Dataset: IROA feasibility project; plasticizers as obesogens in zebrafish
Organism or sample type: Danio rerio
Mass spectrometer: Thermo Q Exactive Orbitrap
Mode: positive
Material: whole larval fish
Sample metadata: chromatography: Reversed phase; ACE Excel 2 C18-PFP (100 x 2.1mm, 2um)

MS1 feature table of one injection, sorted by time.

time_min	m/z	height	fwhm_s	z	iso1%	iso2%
11.68	396.273	3.9e4	2	-	-	-
11.68	113.059	5.7e4	3	-	-	-
11.69	348.201	9.8e4	3	1	22	-
11.69	353.156	6.3e4	3	1	17	-
11.69	83.517	4.3e4	4	-	-	-
11.70	225.147	1.5e5	3	1	14	-
11.71	73.532	4.7e4	4	-	-	-
11.72	89.507	9.8e4	2	-	-	-
11.72	244.226	4.0e4	3	-	-	-
11.72	83.517	4.9e4	22	-	-	-
11.72	106.029	3.7e4	42	-	-	-
11.74	79.018	2.3e5	5	-	-	-
11.75	155.106	1.3e5	4	1	9	-
11.75	109.101	5.7e4	4	-	-	-
11.75	247.130	5.5e4	3	-	-	-
11.77	102.060	7.2e4	36	-	-	-
11.77	89.507	9.7e4	7	-	-	-
11.77	73.532	4.6e4	4	-	-	-
11.79	295.191	8.3e4	3	1	20	-
11.79	213.148	1.1e5	3	1	14	-
11.81	265.178	3.9e4	3	-	-	-
11.82	309.130	1.5e5	2	1	16	-
11.82	113.059	9.3e4	3	-	-	-
11.82	304.175	8.8e4	2	-	-	-
11.82	837.256	5.4e4	2	1	38	-
11.82	90.507	5.2e4	36	-	-	-
11.82	305.172	3.8e4	3	1	23	-
11.82	299.185	4.6e4	3	-	-	-
11.84	73.532	4.3e4	3	-	-	-
11.85	102.007	6.3e4	6	-	-	-
11.85	172.169	6.5e4	3	1	13	-
11.87	89.507	1.0e5	1	-	-	-
11.87	90.548	3.8e4	30	-	-	-
11.87	317.150	1.4e5	3	1	20	-
11.87	102.062	6.1e4	7	-	-	-
11.88	209.154	1.2e5	3	1	15	-
11.88	261.087	5.7e4	3	-	-	-
11.88	89.507	1.0e5	3	-	-	-
11.88	90.550	3.7e4	4	-	-	-
11.90	176.554	3.8e4	3	-	-	-
11.90	188.061	7.6e4	3	2	23	-
11.92	309.169	3.8e4	3	-	-	-
11.93	482.370	2.1e5	5	1	30	5
11.93	186.185	6.1e4	3	-	-	-
11.93	465.340	5.9e4	4	-	-	-
11.93	487.322	4.1e4	5	1	31	-
11.94	171.138	1.2e5	4	1	12	-
11.94	79.018	2.1e5	4	-	-	-
11.96	73.532	5.1e4	5	-	-	-
11.97	139.111	9.9e4	4	1	10	-
11.97	134.045	3.7e4	3	-	-	-
11.97	157.122	1.2e5	3	1	9	-
11.97	89.507	9.8e4	10	-	-	-
11.97	73.532	3.9e4	2	-	-	-
11.98	169.159	7.6e4	3	1	14	-
12.01	229.179	5.0e4	2	-	-	-
12.01	235.130	4.0e4	3	-	-	-
12.02	293.174	5.5e4	3	1	21	-
12.02	259.190	6.9e4	2	1	15	-
12.02	255.158	6.6e4	3	1	14	-
12.04	79.018	2.2e5	3	-	-	-
12.05	367.332	7.2e4	3	1	26	-
12.05	389.313	3.8e4	3	1	24	-
12.07	102.007	5.8e4	11	-	-	-
12.07	73.532	4.5e4	12	-	-	-
12.07	172.169	1.5e5	3	1	11	-
12.10	185.153	6.0e4	7	-	-	-
12.10	83.517	4.2e4	3	-	-	-
12.11	209.190	8.3e4	5	1	18	-
12.11	183.138	4.9e4	5	-	-	-
12.11	89.507	8.4e4	2	-	-	-
12.11	219.138	7.7e4	3	1	16	-
12.11	181.086	7.3e4	3	-	-	-
12.12	262.143	2.9e5	3	1	16	-
12.12	203.107	2.3e5	3	1	13	-
12.12	219.606	1.0e5	3	2	26	-
12.12	161.096	7.6e4	3	-	-	-
12.13	199.093	7.3e4	3	2	35	-
12.13	102.062	4.8e4	31	-	-	-
12.13	328.211	8.6e4	2	1	21	-
12.14	89.507	7.6e4	2	-	-	-
12.16	79.018	2.1e5	7	-	-	-
12.18	216.096	7.5e4	3	2	31	-
12.18	333.166	1.7e5	3	1	18	-
12.18	293.173	5.0e4	6	1	18	-
12.19	89.507	8.6e4	6	-	-	-
12.19	209.154	2.7e5	4	1	14	-
12.20	153.127	6.0e4	3	-	-	-
12.20	317.279	5.8e4	3	-	-	-
12.22	79.018	1.9e5	3	-	-	-
12.22	135.080	1.1e5	7	1	7	-
12.22	309.169	9.1e4	2	1	22	-
12.25	79.018	2.1e5	4	-	-	-
12.25	227.201	8.1e4	3	1	11	-
12.25	263.220	4.3e4	2	-	-	-
12.25	280.247	3.7e4	3	-	-	-
12.25	82.537	1.7e5	11	-	-	-
12.26	285.205	6.1e4	5	-	-	-
12.27	241.178	4.3e4	3	-	-	-
12.27	373.294	3.8e4	2	1	27	-
12.30	295.190	7.2e4	3	1	19	-
12.31	288.289	3.6e4	3	-	-	-
12.31	79.018	1.8e5	1	-	-	-
12.31	318.300	1.1e5	3	1	22	-
12.32	540.411	1.9e5	5	1	31	6
12.32	523.385	4.5e4	5	1	35	-
12.32	92.522	1.2e5	24	-	-	-
12.34	345.227	3.9e4	2	-	-	-
12.35	79.018	1.8e5	3	-	-	-
12.35	373.293	7.2e4	3	1	20	-
12.35	391.306	5.9e4	3	1	24	-
12.35	171.138	2.0e5	6	-	-	-
12.35	413.289	1.1e5	3	1	26	-
12.36	277.178	6.4e4	5	1	21	-
12.36	183.174	5.8e4	11	-	-	-
12.37	255.195	7.6e4	3	1	20	-
12.37	348.988	7.1e4	3	-	-	-
12.37	239.162	4.7e4	3	-	-	-
12.37	153.091	3.6e4	6	-	-	-
12.38	327.006	2.9e5	3	1	9	89
12.38	111.117	1.3e5	3	1	9	-
12.38	290.268	8.4e4	3	1	20	-
12.38	331.002	8.1e4	3	1	14	11
12.38	350.987	5.2e4	3	-	-	-
12.40	186.221	1.7e5	3	1	12	-
12.42	79.018	1.9e5	4	-	-	-
12.42	245.077	2.7e5	3	1	15	-
12.42	149.023	1.6e5	3	1	9	-
12.43	163.133	1.7e5	3	1	9	6
12.43	359.238	1.4e5	3	1	18	-
12.43	103.075	5.7e4	3	-	-	-
12.43	409.218	3.7e4	9	-	-	-
12.44	90.507	4.7e4	53	-	-	-
12.45	82.537	1.5e5	28	-	-	-
12.46	191.143	1.9e5	3	1	14	-
12.46	213.148	1.2e5	3	1	13	-
12.47	195.137	7.2e4	3	-	-	-
12.48	89.507	7.8e4	6	-	-	-
12.50	82.022	6.9e4	32	-	-	-
12.50	89.507	6.8e4	3	-	-	-
12.51	376.201	1.9e5	4	1	23	5
12.51	273.206	4.9e4	2	-	-	-
12.51	79.018	1.7e5	4	-	-	-
12.52	311.185	1.2e5	3	1	25	-
12.53	288.254	5.4e4	3	1	19	-
12.53	211.169	4.5e4	8	-	-	-
12.53	310.234	4.2e4	2	1	18	-
12.53	79.018	1.8e5	1	-	-	-
12.54	405.285	4.7e4	3	1	31	-
12.55	228.120	2.3e5	2	2	23	-
12.55	414.214	1.3e5	3	1	26	8
12.55	768.539	8.6e4	2	1	47	16
12.55	434.310	8.5e4	3	1	29	-
12.55	419.302	7.5e4	3	1	30	-
12.55	108.536	4.9e4	4	-	-	-
12.55	751.511	4.3e4	2	-	-	-
12.55	79.018	1.8e5	3	-	-	-
12.55	773.497	7.3e4	2	1	49	15
12.56	423.297	4.6e4	3	1	22	-
12.57	243.196	5.0e4	3	-	-	-
12.57	102.007	3.7e4	16	-	-	-
12.58	200.201	1.8e5	5	1	14	-
12.58	217.180	1.0e5	3	1	16	-
12.58	104.107	4.9e4	3	-	-	-
12.58	169.093	4.1e4	2	-	-	-
12.59	193.122	1.4e5	3	1	13	-
12.59	542.323	4.1e4	2	1	25	-
12.59	323.255	3.5e4	3	-	-	-
12.61	79.018	1.5e5	1	-	-	-
12.61	244.262	1.3e5	3	1	17	-
12.61	235.132	5.5e4	15	1	16	-
12.62	181.122	1.2e5	3	1	10	-
12.62	241.142	8.0e4	3	1	16	-
12.63	279.192	5.8e4	4	1	16	-
12.63	257.211	5.1e4	4	1	22	-
12.63	239.201	3.5e4	5	-	-	-
12.64	202.086	9.3e4	3	1	13	-
12.64	357.120	5.2e4	3	1	19	-
12.65	364.223	6.1e4	2	1	19	-
12.66	272.257	2.4e5	3	1	19	-
12.66	85.101	6.4e4	3	-	-	-
12.66	293.153	4.5e4	3	-	-	-
12.67	141.072	3.9e4	65	-	-	-
12.67	598.450	9.8e4	4	1	35	-
12.69	217.104	5.6e4	3	-	-	-
12.69	335.183	4.8e4	3	1	19	-
12.69	295.191	2.8e5	3	1	20	-
12.69	200.201	9.0e4	5	-	-	-
12.69	330.227	7.3e4	3	1	18	-
12.69	239.127	4.2e4	3	-	-	-
12.69	267.194	3.9e4	3	-	-	-
12.70	335.217	1.1e5	4	1	22	-
12.70	288.288	9.4e4	3	1	21	-
12.70	89.507	7.2e4	9	-	-	-
12.70	313.236	6.9e4	7	1	26	-
12.70	224.091	3.8e4	3	-	-	-
12.70	120.081	1.3e5	3	1	9	-
12.72	236.222	6.5e4	3	-	-	-
12.72	317.268	3.7e4	3	-	-	-
12.72	219.195	1.0e5	3	1	12	-
12.72	339.250	3.8e4	2	-	-	-
12.72	281.247	3.6e4	3	-	-	-
12.73	299.257	8.1e4	2	1	23	-
12.73	285.093	3.6e4	2	-	-	-
12.75	244.226	4.4e4	3	-	-	-
12.75	200.237	6.4e4	3	1	15	-
12.76	186.185	6.7e4	3	-	-	-
12.77	196.591	7.4e4	3	2	24	-
12.77	89.507	6.1e4	3	-	-	-
12.77	339.153	5.1e4	3	1	22	-
12.77	221.117	4.1e4	2	-	-	-
12.78	225.147	7.6e4	3	-	-	-
12.78	460.269	5.1e4	3	1	26	-
12.79	437.193	2.3e5	3	1	27	5
12.79	415.212	1.2e5	3	1	25	-
12.79	432.237	7.3e4	3	1	24	-
12.79	339.250	7.2e4	2	1	19	-
12.79	453.167	5.6e4	3	1	30	-
12.79	197.153	5.4e4	7	-	-	-
12.80	281.247	1.5e5	3	1	19	-
12.80	299.256	1.4e5	2	1	20	-
12.80	171.138	1.3e5	3	1	12	-
12.80	153.127	6.7e4	3	-	-	-
12.80	334.294	5.0e4	3	1	26	-
12.80	332.119	1.3e5	3	1	26	15
12.80	315.092	6.5e4	3	1	23	17
12.80	219.138	3.9e4	2	-	-	-
12.80	224.063	3.6e4	2	-	-	-
12.80	297.081	2.3e5	3	1	26	15
12.80	223.063	1.9e5	3	-	-	-
12.80	79.018	1.4e5	3	-	-	-
12.80	197.537	1.1e5	2	2	28	-
12.80	367.172	4.5e4	3	1	20	-
12.81	219.174	1.1e5	3	1	16	-
12.83	183.174	4.6e4	9	1	17	-
12.84	85.076	3.7e4	1	-	-	-
12.86	79.018	1.4e5	3	-	-	-
12.87	227.200	1.9e5	3	1	15	-
12.87	244.226	4.6e4	3	1	19	-
12.87	353.145	4.2e4	14	-	-	-
12.88	249.182	1.4e5	3	1	10	-
12.89	200.201	1.1e5	3	1	10	-
12.89	79.018	1.3e5	1	-	-	-
12.89	249.109	8.4e4	3	1	17	-
12.89	92.522	6.2e4	28	-	-	-
12.90	227.128	1.2e5	3	1	12	-
12.90	227.164	1.0e5	3	1	14	-
12.90	338.289	4.4e4	3	1	18	-
12.90	209.154	4.3e4	4	-	-	-
12.90	572.438	4.1e4	5	1	28	-
12.91	251.164	2.4e5	3	1	16	-
12.91	82.537	1.1e5	34	-	-	-
12.92	231.158	6.0e4	3	-	-	-
12.92	253.140	5.3e4	2	-	-	-
12.92	288.288	5.2e4	3	1	20	-
12.92	167.107	4.3e4	3	-	-	-
12.92	277.237	1.3e5	3	1	16	-
12.92	299.219	1.3e5	3	1	16	-
12.92	89.506	5.9e4	3	-	-	-
12.93	294.264	1.1e5	3	1	19	-
12.93	205.158	3.7e4	34	-	-	-
12.94	528.412	7.0e4	5	1	32	-
12.94	185.153	7.9e4	13	-	-	-
12.94	323.220	6.9e4	7	1	20	-
12.94	526.292	5.1e4	2	1	31	-
12.95	89.507	5.2e4	2	-	-	-
12.96	79.018	1.2e5	2	-	-	-
12.96	265.180	8.8e4	3	1	20	-
12.97	258.279	1.5e5	4	1	16	-
12.97	339.250	2.8e5	3	1	19	-
12.97	317.268	2.2e5	3	1	20	-
12.97	219.137	1.3e5	3	2	30	-
12.98	88.076	1.3e5	14	-	-	-
12.98	334.294	1.3e5	3	1	24	-
12.98	484.385	1.1e5	9	1	23	-
12.98	263.237	6.2e4	3	1	20	-
12.98	656.490	4.3e4	5	1	43	-
12.99	107.070	3.6e4	3	-	-	-
12.99	233.210	2.6e5	3	1	16	-
12.99	250.237	7.6e4	3	1	13	-
13.00	215.164	5.6e4	3	-	-	-
13.00	200.201	5.0e4	3	-	-	-
13.00	127.112	4.3e4	3	-	-	-
13.00	241.107	7.4e4	3	1	13	-
13.01	79.018	1.2e5	3	-	-	-
13.02	233.190	1.1e5	3	1	19	-
13.02	227.200	8.2e4	3	1	12	-
13.02	440.357	1.6e5	9	1	24	-
13.02	89.507	5.7e4	4	-	-	-
13.04	256.263	4.8e4	4	1	20	-
13.04	378.212	4.6e4	3	1	19	-
13.04	79.018	1.3e5	2	-	-	-
13.04	104.107	9.3e4	3	-	-	-
13.04	568.338	6.8e4	2	1	32	-
13.05	281.173	6.7e4	3	-	-	-
13.05	223.169	5.1e4	32	1	20	-
13.06	89.507	5.3e4	3	-	-	-
13.07	396.332	2.3e5	6	1	23	-
13.07	401.287	8.1e4	5	1	23	-
13.07	197.190	7.1e4	10	1	15	-
13.08	379.305	5.2e4	6	1	23	-
13.09	457.202	4.3e4	3	-	-	-
13.09	79.018	1.2e5	3	-	-	-
13.11	307.188	6.0e4	27	1	19	-
13.11	252.196	5.3e4	3	1	15	-
13.12	179.106	2.9e5	3	1	11	-
13.12	89.507	5.0e4	2	-	-	-
13.12	141.091	5.5e4	4	-	-	-
13.13	352.304	2.6e5	7	1	21	3
13.13	357.260	1.1e5	5	1	22	-
13.13	335.278	1.4e5	6	1	21	-
13.15	317.171	1.4e5	3	1	18	-
13.15	217.122	1.1e5	5	1	13	-
13.15	255.231	3.9e4	7	-	-	-
13.16	197.154	1.7e5	3	1	13	-
13.16	214.253	1.2e5	4	1	13	-
13.16	88.023	7.6e4	33	-	-	-
13.17	484.386	5.8e4	3	1	29	-
13.17	308.279	2.3e5	6	1	19	-
13.17	313.234	2.0e5	10	1	20	-
13.17	291.252	1.9e5	6	1	16	-
13.17	79.018	1.2e5	4	-	-	-
13.19	88.076	1.3e5	20	-	-	-
13.21	163.075	5.8e4	3	-	-	-
13.21	89.507	5.4e4	9	-	-	-
13.21	221.117	4.9e4	3	1	17	-
13.21	105.033	4.1e4	3	-	-	-
13.21	79.018	1.0e5	2	-	-	-
13.21	440.357	8.9e4	3	1	25	-
13.22	253.179	6.7e4	3	1	19	-
13.23	199.169	1.0e5	4	1	13	-
13.24	247.226	1.2e5	5	1	15	-
13.25	269.209	1.7e5	6	1	17	-
13.25	107.049	8.5e4	2	-	-	-
13.25	149.059	8.0e4	3	-	-	-
13.25	205.122	7.5e4	3	1	16	-
13.25	264.253	4.6e4	6	1	16	-
13.25	90.507	3.8e4	8	-	-	-
13.26	230.247	2.1e5	4	1	16	-
13.26	401.287	4.4e4	3	1	21	-
13.26	714.536	3.8e4	5	1	40	-
13.27	396.332	1.3e5	3	1	22	-
13.27	79.018	9.7e4	2	-	-	-
13.27	115.075	7.6e4	3	-	-	-
13.27	315.252	3.6e4	3	-	-	-
13.28	193.122	4.6e4	3	1	16	-
13.29	89.507	5.0e4	4	-	-	-
13.30	79.018	9.9e4	1	-	-	-
13.30	259.190	7.4e4	3	1	20	-
13.30	147.065	3.8e4	3	-	-	-
13.31	367.172	4.2e4	3	-	-	-
13.32	79.018	1.1e5	2	-	-	-
13.32	315.196	4.2e4	3	1	29	-
13.32	267.172	3.7e4	3	-	-	-
13.32	255.231	4.7e4	3	1	18	-
13.33	352.304	1.5e5	4	1	19	-
13.33	335.278	7.6e4	4	1	26	-
13.33	357.260	6.5e4	3	1	20	-
13.35	129.070	4.7e4	2	-	-	-
13.35	221.117	1.0e5	3	1	16	-
13.35	193.122	4.6e4	3	1	13	-
13.37	383.168	1.8e5	3	1	21	-
13.37	378.212	7.5e4	3	1	23	-
13.37	308.279	1.5e5	4	1	17	-
13.37	79.018	9.4e4	2	-	-	-
13.37	89.507	4.2e4	2	-	-	-
13.38	291.252	1.1e5	4	1	20	-
13.38	313.234	1.1e5	5	-	-	-
13.39	79.018	9.7e4	1	-	-	-
13.39	289.154	4.5e4	2	-	-	-
13.40	267.171	2.0e5	2	1	13	-
13.40	178.568	1.0e5	3	2	23	-
13.41	149.059	9.2e4	3	1	9	-
13.41	121.028	4.1e4	3	-	-	-
13.42	88.076	1.3e5	8	-	-	-
13.43	79.018	8.3e4	1	-	-	-
13.44	89.507	4.6e4	5	-	-	-
13.45	200.201	1.3e5	3	1	14	-
13.46	396.332	1.2e5	3	1	25	-
13.46	401.287	4.4e4	3	1	22	-
13.47	378.212	7.6e4	3	1	20	-
13.47	383.168	4.4e4	3	1	23	-
13.47	79.018	9.2e4	3	-	-	-
13.47	301.215	8.4e4	3	1	23	-
13.47	127.112	4.1e4	4	-	-	-
13.48	85.101	3.9e4	3	-	-	-
13.48	247.226	8.9e4	5	1	14	-
13.49	269.209	1.7e5	5	1	16	-
13.49	182.190	4.9e4	3	-	-	-
13.49	89.506	4.3e4	3	-	-	-
13.49	264.253	3.9e4	5	-	-	-
13.50	79.018	7.9e4	2	-	-	-
13.50	107.070	3.5e4	3	-	-	-
13.51	89.506	4.4e4	2	-	-	-
13.52	185.153	1.1e5	3	1	14	-
13.52	167.142	4.9e4	3	-	-	-
13.52	211.169	3.6e4	40	-	-	-
13.53	335.278	2.9e5	3	1	19	-
13.53	357.260	2.3e5	3	1	20	-
13.53	249.184	8.7e4	3	1	15	-
